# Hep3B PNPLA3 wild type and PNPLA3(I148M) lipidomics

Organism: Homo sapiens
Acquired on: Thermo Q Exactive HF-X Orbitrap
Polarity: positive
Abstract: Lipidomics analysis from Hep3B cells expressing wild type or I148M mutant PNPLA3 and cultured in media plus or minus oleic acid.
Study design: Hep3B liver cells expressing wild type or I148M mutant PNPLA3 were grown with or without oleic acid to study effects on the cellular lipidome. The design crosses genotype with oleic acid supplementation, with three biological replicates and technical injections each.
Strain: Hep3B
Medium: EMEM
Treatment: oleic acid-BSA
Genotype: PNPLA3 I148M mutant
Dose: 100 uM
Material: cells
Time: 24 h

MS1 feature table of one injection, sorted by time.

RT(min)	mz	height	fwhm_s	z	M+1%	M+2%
10.79	818.5899	1.7e6	9	1	51	-
10.79	1026.6923	1.4e6	11	1	69	-
10.79	748.5112	1.2e6	30	-	-	-
10.79	813.3084	1.1e6	11	-	-	-
10.79	365.3047	1.0e6	15	-	-	-
10.80	799.9132	1.3e6	12	-	-	-
10.82	785.5800	1.2e6	14	-	-	-
10.82	732.8120	9.9e5	7	-	-	-
10.82	246.1010	7.4e5	19	-	-	-
10.83	760.6281	7.8e6	9	1	48	15
10.83	707.6017	3.5e6	10	1	57	-
10.83	1409.1043	2.1e6	12	-	-	-
10.83	858.5995	2.1e6	13	1	72	-
10.83	824.5429	1.0e6	11	-	-	-
10.83	805.6213	9.9e5	11	-	-	-
10.85	722.5515	3.3e6	8	1	40	-
10.85	712.0601	2.5e6	11	-	-	-
10.85	839.6508	1.6e6	9	-	-	-
10.85	1444.1755	1.3e6	4	-	-	-
10.85	706.1926	8.6e5	5	-	-	-
10.85	600.4668	7.8e5	9	-	-	-
10.85	712.5444	6.9e5	5	-	-	-
10.86	1538.1146	5.9e6	5	1	108	62
10.86	1512.0962	3.2e6	11	1	97	-
10.86	744.4954	2.7e6	9	1	61	-
10.86	825.6068	1.5e6	11	-	-	-
10.86	1639.1489	1.2e6	11	1	66	-
10.86	713.0732	1.1e6	9	-	-	-
10.88	1412.0675	7.2e6	5	1	79	43
10.88	706.4651	3.4e6	13	1	39	-
10.88	701.0792	2.7e6	11	-	-	-
10.88	1664.1625	1.7e6	5	-	-	-
10.88	227.0700	1.2e6	23	-	-	-
10.88	1515.1114	1.0e6	4	-	-	-
10.88	672.5241	9.1e5	16	-	-	-
10.88	208.1425	7.6e5	5	-	-	-
10.88	208.1474	7.0e5	5	-	-	-
10.89	1470.0492	4.3e6	6	1	130	38
10.89	706.6108	3.4e6	10	-	-	-
10.89	786.5019	3.2e6	7	1	63	-
10.89	832.6768	2.3e6	10	-	-	-
10.89	870.5407	1.6e6	8	-	-	-
10.89	802.5953	1.6e6	12	-	-	-
10.89	1570.0843	1.4e6	7	1	82	-
10.89	702.0721	1.2e6	10	2	122	-
10.89	1566.1400	1.0e6	5	-	-	-
10.89	1489.1006	8.9e5	6	-	-	-
10.89	518.4926	7.9e5	5	-	-	-
10.89	571.4602	7.1e5	7	-	-	-
10.91	682.5604	7.0e6	4	1	42	-
10.91	1438.0831	5.0e6	9	1	77	49
10.91	1528.0374	4.3e6	4	1	83	47
10.91	1596.0996	3.1e6	5	1	100	74
10.91	765.5564	3.0e6	8	-	-	-
10.91	614.4833	2.3e6	8	-	-	-
10.91	1468.0925	1.7e6	6	-	-	-
10.91	1435.1209	1.2e6	7	-	-	-
10.91	601.5178	9.9e5	4	-	-	-
10.91	718.6440	9.6e5	19	-	-	-
10.91	705.5257	9.4e5	7	-	-	-
10.91	1502.1574	8.8e5	5	-	-	-
10.91	657.5922	7.9e5	19	-	-	-
10.91	549.4886	6.0e5	5	-	-	-
10.92	1554.0514	6.9e6	6	1	96	55
10.92	520.5082	2.5e6	6	1	50	-
10.92	1494.1076	1.7e6	9	-	-	-
10.92	653.5486	1.6e6	7	-	-	-
10.92	540.4470	1.3e6	12	-	-	-
10.92	684.6106	9.1e5	10	-	-	-
10.94	751.5707	2.9e6	12	1	54	-
10.94	930.6025	2.3e6	10	1	65	-
10.94	1622.1149	2.2e6	9	1	105	58
10.94	820.5864	1.9e6	27	-	-	-
10.94	702.5346	1.2e6	75	-	-	-
10.95	1546.0766	1.1e6	8	-	-	-
10.97	214.4019	1.5e6	7	-	-	-
10.97	654.5523	9.4e5	5	-	-	-
10.98	797.0724	2.9e6	8	-	-	-
10.98	784.0825	2.7e6	9	-	-	-
10.98	798.0898	1.3e6	5	-	-	-
10.98	785.0734	1.3e6	4	-	-	-
10.98	1602.0544	1.0e6	7	-	-	-
11.00	812.5173	7.9e6	9	1	50	16
11.00	664.4917	1.3e6	8	-	-	-
11.00	828.4900	1.3e6	5	-	-	-
11.00	887.5617	1.2e6	7	-	-	-
11.00	821.5913	9.7e5	11	-	-	-
11.01	627.5342	3.7e6	6	1	47	-
11.03	651.5335	7.6e6	6	1	46	-
11.03	904.5901	4.3e6	6	1	49	-
11.03	722.5113	3.3e6	6	1	40	-
11.03	739.5964	2.0e6	8	-	-	-
11.03	1544.0671	1.7e6	9	1	100	-
11.03	732.3898	1.4e6	12	-	-	-
11.03	704.5212	1.3e6	11	-	-	-
11.04	911.5657	3.0e6	5	1	67	-
11.04	770.5077	2.5e6	17	1	49	-
11.04	732.1812	1.7e6	4	1	47	-
11.05	1548.1001	4.6e6	6	1	97	-
11.05	732.6741	2.0e6	16	-	-	-
